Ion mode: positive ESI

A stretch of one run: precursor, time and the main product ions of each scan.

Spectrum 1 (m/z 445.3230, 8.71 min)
{"mz": [73.0503, 80.0581, 91.0581, 93.0748, 95.0909, 105.0742, 107.0873, 117.0733, 119.0901, 121.1042, 131.0917, 133.1074, 143.0901, 145.1083, 147.0728, 147.1210, 155.0915, 157.1070, 159.1192, 171.1221, 183.1254, 185.1387, 195.1244, 197.1397, 207.0391, 219.1805, 225.1741, 324.9936], "I": [496, 262, 532, 553, 433, 814, 500, 346, 577, 296, 429, 413, 739, 999, 646, 280, 276, 506, 410, 430, 270, 245, 362, 271, 759, 251, 253, 350]}

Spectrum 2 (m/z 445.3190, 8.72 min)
{"mz": [73.0521, 79.0594, 91.0596, 93.0736, 95.0914, 105.0738, 119.0897, 129.0760, 131.0906, 133.1075, 142.0816, 143.0913, 145.1069, 147.0710, 149.0518, 155.0927, 157.1062, 159.1244, 169.1078, 171.1219, 183.1247, 197.1383, 207.0402, 209.1401, 225.1647, 235.1582, 277.2080, 324.9981], "I": [613, 303, 508, 422, 340, 668, 489, 273, 492, 239, 206, 363, 441, 999, 488, 519, 248, 364, 439, 337, 350, 218, 683, 231, 264, 282, 289, 570]}

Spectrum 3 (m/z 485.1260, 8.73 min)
{"mz": [85.1064, 119.0943, 129.0664, 132.0536, 149.0453, 159.1188, 160.0816, 211.0301, 213.1169, 219.1876, 225.0752, 227.0432, 227.9689, 229.0910, 263.1916, 266.0705, 304.0236, 341.1853, 379.9691, 383.1603, 389.7516, 394.8370, 414.0957, 434.8537, 441.3310, 443.1913, 485.1270], "I": [7, 11, 9, 42, 8, 8, 7, 7, 17, 28, 7, 30, 8, 7, 8, 19, 7, 8, 42, 7, 8, 7, 10, 13, 12, 12, 999]}

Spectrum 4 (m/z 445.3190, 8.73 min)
{"mz": [73.0511, 91.0578, 93.0763, 95.0897, 105.0753, 117.0738, 119.0897, 128.0653, 129.0745, 131.0898, 143.0916, 145.1050, 147.0710, 149.0516, 157.1057, 159.1212, 169.1070, 171.1240, 181.1058, 183.1255, 185.1389, 195.1241, 199.1577, 207.0404, 209.1414, 211.1547, 223.1549, 324.9952], "I": [395, 585, 751, 592, 777, 361, 565, 295, 347, 350, 369, 644, 999, 388, 363, 418, 480, 304, 334, 539, 303, 415, 343, 723, 405, 364, 328, 404]}

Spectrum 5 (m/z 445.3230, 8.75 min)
{"mz": [79.0599, 91.0583, 93.0747, 95.0901, 105.0745, 107.0908, 117.0758, 119.0911, 129.0761, 131.0904, 133.1052, 143.0938, 145.1071, 147.0716, 149.0476, 157.1071, 169.1079, 171.1221, 173.1370, 183.1234, 185.1392, 195.1223, 197.1393, 207.0407, 209.1425, 221.1391, 293.2314, 325.0022], "I": [318, 513, 436, 312, 999, 436, 241, 513, 236, 600, 398, 588, 962, 693, 458, 435, 346, 316, 242, 659, 270, 415, 359, 357, 353, 451, 242, 288]}

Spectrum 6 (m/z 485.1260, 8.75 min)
{"mz": [65.0419, 81.0793, 88.0841, 93.0708, 119.0937, 121.1000, 131.0822, 132.0531, 167.0555, 175.9313, 188.1146, 197.1389, 209.0535, 210.1449, 224.0723, 225.1667, 234.1452, 252.2789, 264.2821, 297.2528, 318.3156, 325.2143, 358.7898, 443.3409, 452.3240, 468.3197], "I": [403, 386, 859, 421, 386, 491, 421, 386, 999, 403, 386, 421, 876, 386, 701, 508, 456, 386, 386, 508, 403, 386, 386, 386, 403, 841]}

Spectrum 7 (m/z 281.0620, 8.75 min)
{"mz": [75.0610, 77.0433, 102.0912, 105.0716, 115.0104, 120.0878, 122.1127, 128.1140, 130.1238, 131.0974, 132.0992, 133.1166, 143.0948, 144.0858, 147.1261, 159.1318, 165.0983, 166.0786, 198.1152, 200.2080, 203.0623, 205.0294, 207.0453, 220.9122, 249.0104, 250.9667, 250.9830, 253.2194], "I": [54, 70, 96, 131, 82, 56, 63, 59, 77, 82, 68, 59, 59, 66, 61, 108, 94, 103, 66, 999, 89, 279, 66, 59, 61, 66, 80, 56]}

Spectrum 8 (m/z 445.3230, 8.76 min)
{"mz": [91.0592, 93.0748, 95.0907, 105.0734, 107.0910, 117.0736, 119.0908, 129.0751, 131.0908, 133.1074, 141.0712, 143.0908, 145.1082, 147.0696, 155.0913, 157.1052, 159.1204, 169.1092, 171.1245, 181.1100, 183.1240, 185.1396, 195.1258, 207.0414, 207.1169, 209.1379, 221.1370, 325.0003], "I": [702, 433, 337, 999, 409, 355, 679, 345, 836, 390, 307, 835, 943, 256, 377, 377, 513, 414, 467, 252, 385, 425, 496, 390, 256, 458, 282, 291]}

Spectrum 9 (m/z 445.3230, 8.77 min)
{"mz": [79.0592, 91.0580, 93.0740, 95.0922, 105.0744, 107.0910, 117.0738, 119.0890, 121.1043, 129.0752, 131.0903, 133.1057, 143.0906, 145.1058, 147.0708, 155.0898, 157.1074, 169.1078, 181.1068, 183.1220, 185.1405, 195.1174, 197.1393, 199.1566, 211.1560, 233.1389, 249.1721, 324.9990], "I": [278, 733, 534, 304, 999, 558, 283, 868, 234, 228, 587, 540, 594, 704, 215, 495, 409, 410, 290, 393, 433, 335, 539, 308, 232, 219, 227, 376]}

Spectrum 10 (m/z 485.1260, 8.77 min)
{"mz": [86.1022, 88.0807, 110.0991, 121.1019, 132.0484, 132.0567, 135.1083, 167.9607, 181.0743, 219.1869, 254.1277, 305.9939, 306.1192, 336.8729, 350.0313, 362.2054, 377.3001, 385.3024, 393.2022, 429.8160, 445.2298, 459.2092, 470.0214, 485.1259], "I": [29, 36, 25, 24, 29, 25, 58, 26, 24, 25, 30, 25, 25, 41, 34, 74, 27, 33, 36, 36, 24, 47, 26, 999]}

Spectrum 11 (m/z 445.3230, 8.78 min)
{"mz": [79.0590, 91.0593, 93.0740, 105.0739, 117.0756, 119.0892, 129.0742, 131.0915, 133.1042, 143.0902, 145.1061, 147.1209, 155.0906, 157.1081, 159.1202, 169.1060, 171.1224, 181.1089, 183.1223, 185.1365, 195.1236, 197.1393, 199.1527, 209.1360, 211.1529, 221.1394, 223.1552, 251.1916], "I": [274, 782, 531, 835, 387, 641, 363, 592, 316, 305, 999, 240, 541, 440, 629, 428, 657, 292, 364, 310, 412, 287, 180, 463, 206, 221, 231, 289]}

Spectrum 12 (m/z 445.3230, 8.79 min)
{"mz": [81.0755, 91.0591, 93.0748, 95.0902, 105.0753, 107.0923, 117.0759, 119.0921, 121.1063, 128.0653, 129.0745, 131.0905, 133.1069, 135.1211, 143.0921, 145.1073, 155.0920, 157.1085, 159.1209, 169.1095, 171.1240, 181.1071, 183.1236, 195.1231, 211.1561, 221.1381, 235.1598, 237.1674], "I": [255, 829, 426, 280, 888, 328, 344, 718, 362, 240, 470, 402, 476, 239, 691, 999, 476, 301, 352, 357, 500, 245, 339, 277, 360, 253, 226, 220]}

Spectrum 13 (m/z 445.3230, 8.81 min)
{"mz": [79.0615, 81.0745, 91.0589, 93.0727, 95.0888, 105.0743, 117.0749, 119.0896, 121.1059, 129.0751, 131.0910, 133.1055, 135.1214, 143.0910, 145.1087, 147.1208, 155.0913, 157.1062, 159.1230, 169.1076, 171.1247, 173.1403, 181.1069, 183.1242, 185.1437, 195.1263, 197.1394, 237.1733], "I": [321, 271, 636, 808, 611, 999, 285, 701, 249, 337, 625, 419, 252, 599, 717, 302, 381, 698, 268, 379, 293, 280, 384, 440, 229, 258, 439, 283]}

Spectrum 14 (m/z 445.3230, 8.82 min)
{"mz": [81.0753, 91.0587, 93.0749, 95.0901, 105.0747, 107.0902, 119.0896, 128.0650, 129.0741, 131.0896, 142.0800, 143.0898, 145.1076, 147.1215, 155.0924, 157.1046, 167.0935, 169.1082, 171.1215, 173.1375, 183.1261, 195.1268, 197.1379, 199.1592, 207.1210, 209.1394, 211.1570, 249.1700], "I": [249, 593, 714, 359, 999, 285, 697, 217, 310, 871, 219, 569, 647, 277, 465, 278, 264, 377, 281, 231, 430, 491, 541, 220, 402, 307, 335, 220]}

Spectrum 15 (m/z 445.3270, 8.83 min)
{"mz": [79.0593, 91.0593, 93.0740, 95.0895, 105.0739, 107.0912, 117.0768, 119.0914, 129.0759, 131.0911, 133.1060, 143.0901, 145.1069, 147.1243, 155.0930, 157.1069, 159.1201, 167.0915, 171.1255, 181.1072, 183.1235, 185.1400, 195.1233, 197.1419, 209.1415, 223.1600, 235.1578, 249.1682], "I": [220, 718, 440, 452, 999, 615, 311, 405, 222, 447, 293, 570, 908, 264, 310, 490, 492, 234, 557, 228, 239, 289, 239, 518, 329, 267, 281, 230]}

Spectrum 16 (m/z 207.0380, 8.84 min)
{"mz": [72.0479, 78.0024, 78.9888, 83.0622, 93.0505, 96.0160, 97.9582, 98.9597, 98.9662, 100.0228, 100.0296, 102.0405, 102.0477, 102.9495, 120.0489, 121.0658, 124.9733, 132.0521, 132.0635, 145.0545, 146.0663, 150.0214, 154.0749, 155.0957, 174.1125, 189.0785, 191.0919, 192.0928], "I": [347, 174, 999, 94, 47, 56, 50, 45, 43, 42, 59, 40, 38, 155, 50, 42, 42, 96, 219, 42, 137, 43, 47, 54, 43, 45, 149, 40]}

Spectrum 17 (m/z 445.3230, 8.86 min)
{"mz": [91.0583, 93.0745, 95.0895, 105.0749, 107.0907, 115.0573, 117.0740, 119.0903, 128.0662, 129.0723, 131.0909, 133.1067, 143.0910, 145.1067, 147.1210, 155.0953, 157.1072, 159.1239, 169.1066, 171.1240, 181.1083, 182.1179, 183.1232, 185.1405, 195.1245, 197.1405, 209.1438, 249.1724], "I": [698, 589, 480, 999, 329, 270, 460, 624, 237, 301, 790, 426, 558, 746, 329, 335, 330, 383, 385, 346, 454, 266, 506, 309, 293, 396, 280, 327]}

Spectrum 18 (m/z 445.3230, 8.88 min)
{"mz": [79.0570, 81.0737, 91.0583, 93.0743, 95.0921, 105.0744, 107.0902, 117.0738, 119.0913, 129.0742, 131.0902, 133.1065, 143.0914, 145.1068, 147.1212, 155.0913, 157.1101, 159.1235, 169.1089, 171.1240, 181.1100, 183.1244, 195.1176, 197.1373, 209.1405, 235.1564, 237.1713, 247.1511], "I": [251, 296, 684, 570, 309, 944, 459, 403, 999, 239, 442, 466, 398, 681, 320, 258, 283, 269, 400, 353, 473, 543, 309, 358, 411, 283, 319, 312]}

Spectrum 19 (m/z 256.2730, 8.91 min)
{"mz": [69.0741, 71.0535, 71.0937, 74.0648, 75.0607, 79.0563, 83.0914, 86.0660, 88.0802, 89.0854, 95.0931, 97.0655, 97.1025, 98.0650, 102.0944, 103.0976, 105.0745, 107.0890, 109.1037, 110.1094, 116.1156, 132.0930, 156.9712, 157.1109, 201.1327, 212.2401, 240.0894, 256.2740], "I": [247, 106, 66, 267, 82, 140, 152, 54, 999, 100, 50, 92, 140, 160, 530, 136, 50, 150, 54, 104, 245, 66, 138, 54, 54, 54, 66, 688]}

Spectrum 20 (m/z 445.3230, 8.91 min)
{"mz": [79.0579, 91.0587, 93.0747, 95.0900, 105.0748, 107.0911, 117.0717, 119.0915, 128.0656, 129.0741, 130.0802, 131.0915, 133.1051, 143.0915, 145.1064, 157.1071, 159.1220, 169.1073, 171.1264, 173.1427, 181.1076, 183.1251, 185.1404, 197.1374, 209.1403, 221.1407, 223.1589, 235.1541], "I": [256, 549, 460, 428, 999, 300, 438, 382, 228, 285, 197, 622, 466, 430, 856, 437, 246, 424, 280, 246, 206, 433, 188, 350, 200, 188, 257, 242]}

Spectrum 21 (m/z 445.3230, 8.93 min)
{"mz": [77.0422, 81.0745, 91.0588, 93.0737, 95.0898, 105.0751, 106.0775, 107.0899, 117.0725, 119.0897, 131.0880, 133.1089, 142.0851, 143.0904, 145.1052, 147.1200, 155.0913, 157.1069, 159.0753, 159.1181, 171.1251, 181.1067, 183.1242, 195.1234, 197.1389, 207.1236, 221.1447, 223.1564], "I": [183, 245, 661, 452, 309, 965, 235, 344, 314, 430, 980, 450, 240, 681, 999, 207, 435, 526, 214, 211, 380, 281, 330, 217, 321, 191, 188, 206]}

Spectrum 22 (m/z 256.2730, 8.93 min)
{"mz": [55.0514, 67.0559, 69.0735, 71.0537, 74.0648, 81.0756, 82.0751, 83.0539, 83.0915, 85.0705, 88.0804, 93.0767, 95.0906, 100.0760, 102.0951, 107.0890, 114.1000, 116.1135, 117.0741, 119.0960, 130.1293, 180.0189, 196.1262, 197.1421, 199.1303, 200.2085, 219.9284, 256.2722], "I": [129, 48, 116, 219, 232, 48, 63, 46, 44, 107, 999, 84, 108, 101, 991, 103, 46, 234, 59, 53, 49, 46, 48, 53, 70, 46, 72, 430]}

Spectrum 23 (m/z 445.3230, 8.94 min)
{"mz": [81.0738, 91.0600, 93.0751, 95.0891, 105.0758, 107.0882, 109.1062, 117.0745, 119.0898, 121.1064, 129.0756, 131.0908, 133.1085, 143.0906, 145.1069, 147.1225, 155.0931, 157.1070, 159.1250, 169.1066, 171.1240, 173.1377, 183.1221, 185.1414, 195.1223, 197.1388, 209.1443, 211.1538], "I": [258, 620, 755, 227, 999, 600, 222, 248, 333, 215, 274, 511, 228, 583, 823, 256, 285, 482, 455, 528, 427, 268, 219, 418, 366, 296, 252, 218]}

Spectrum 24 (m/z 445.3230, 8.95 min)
{"mz": [79.0581, 91.0579, 93.0728, 95.0911, 105.0741, 107.0909, 109.1061, 117.0718, 119.0918, 121.1049, 129.0756, 131.0914, 133.1031, 143.0908, 145.1073, 147.1225, 155.0918, 157.1055, 159.1240, 169.1047, 171.1243, 173.1365, 181.1081, 183.1225, 195.1223, 197.1377, 207.1208, 223.1545], "I": [263, 735, 693, 377, 999, 605, 330, 315, 551, 314, 406, 720, 455, 413, 829, 304, 671, 510, 263, 467, 541, 278, 282, 595, 312, 476, 318, 397]}

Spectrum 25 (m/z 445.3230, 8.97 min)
{"mz": [91.0592, 93.0760, 95.0912, 105.0757, 107.0898, 117.0752, 119.0915, 129.0748, 131.0912, 133.1065, 141.0753, 143.0921, 145.1070, 147.1210, 155.0922, 157.1058, 159.1234, 169.1061, 171.1238, 183.1248, 185.1377, 195.1223, 196.1315, 197.1366, 209.1412, 221.1394, 223.1527, 224.1598], "I": [914, 434, 274, 999, 311, 425, 482, 295, 576, 499, 251, 462, 778, 202, 312, 488, 283, 455, 296, 624, 270, 587, 344, 428, 416, 288, 224, 216]}

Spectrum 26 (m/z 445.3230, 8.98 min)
{"mz": [79.0573, 91.0584, 93.0737, 95.0893, 105.0747, 107.0888, 117.0742, 119.0889, 129.0732, 131.0893, 133.1055, 141.0711, 143.0914, 145.1070, 147.1217, 155.0906, 157.1073, 159.1224, 169.1098, 171.1241, 181.1068, 183.1229, 185.1376, 193.1056, 195.1282, 197.1445, 209.1402, 211.1482], "I": [471, 631, 655, 466, 984, 479, 429, 696, 504, 999, 537, 355, 705, 968, 360, 548, 500, 367, 364, 604, 326, 666, 384, 360, 839, 279, 425, 299]}

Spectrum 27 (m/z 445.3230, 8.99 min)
{"mz": [79.0592, 91.0585, 93.0740, 105.0746, 107.0902, 117.0750, 119.0908, 131.0918, 133.1076, 143.0897, 145.1070, 147.1237, 155.0885, 157.1073, 159.1218, 169.1075, 181.1057, 183.1234, 195.1251, 198.1477, 199.1581, 207.1231, 209.1402, 221.1360, 223.1580, 233.1407, 237.1716, 445.3286], "I": [306, 497, 607, 969, 394, 397, 618, 783, 440, 414, 999, 254, 350, 350, 262, 347, 260, 387, 382, 230, 278, 289, 296, 210, 220, 284, 211, 231]}

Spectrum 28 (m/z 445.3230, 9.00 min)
{"mz": [91.0582, 93.0754, 95.0914, 105.0744, 107.0883, 117.0767, 119.0895, 129.0757, 131.0918, 133.1074, 143.0914, 145.1059, 146.1089, 155.0889, 157.1062, 159.1219, 167.0938, 169.1082, 171.1226, 183.1247, 184.1298, 185.1408, 195.1283, 197.1382, 207.1231, 209.1354, 221.1389, 237.1706], "I": [763, 745, 524, 999, 375, 349, 569, 518, 869, 492, 748, 960, 237, 403, 709, 415, 243, 346, 486, 517, 247, 406, 378, 495, 405, 257, 378, 238]}

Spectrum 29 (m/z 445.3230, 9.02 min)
{"mz": [91.0585, 93.0736, 95.0899, 105.0744, 107.0896, 115.0574, 117.0774, 119.0909, 129.0758, 131.0907, 133.1087, 141.0744, 142.0844, 143.0914, 145.1064, 147.1187, 157.1082, 159.1216, 169.1098, 173.1384, 181.1069, 183.1232, 185.1369, 195.1231, 197.1419, 199.1544, 223.1590, 237.1763], "I": [723, 577, 619, 901, 426, 231, 398, 697, 287, 634, 344, 257, 286, 656, 999, 288, 354, 278, 541, 323, 310, 304, 302, 426, 423, 351, 257, 288]}

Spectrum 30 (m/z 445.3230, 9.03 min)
{"mz": [79.0592, 91.0588, 93.0744, 95.0899, 105.0737, 107.0898, 117.0749, 119.0916, 129.0759, 131.0917, 133.1065, 142.0834, 143.0911, 145.1056, 147.1238, 155.0935, 159.1251, 169.1058, 171.1222, 173.1353, 179.0924, 181.1111, 183.1226, 185.1378, 195.1243, 209.1422, 223.1535, 235.1493], "I": [336, 700, 725, 300, 999, 359, 283, 429, 519, 704, 560, 418, 497, 837, 324, 415, 361, 398, 314, 366, 274, 347, 773, 356, 556, 474, 274, 431]}
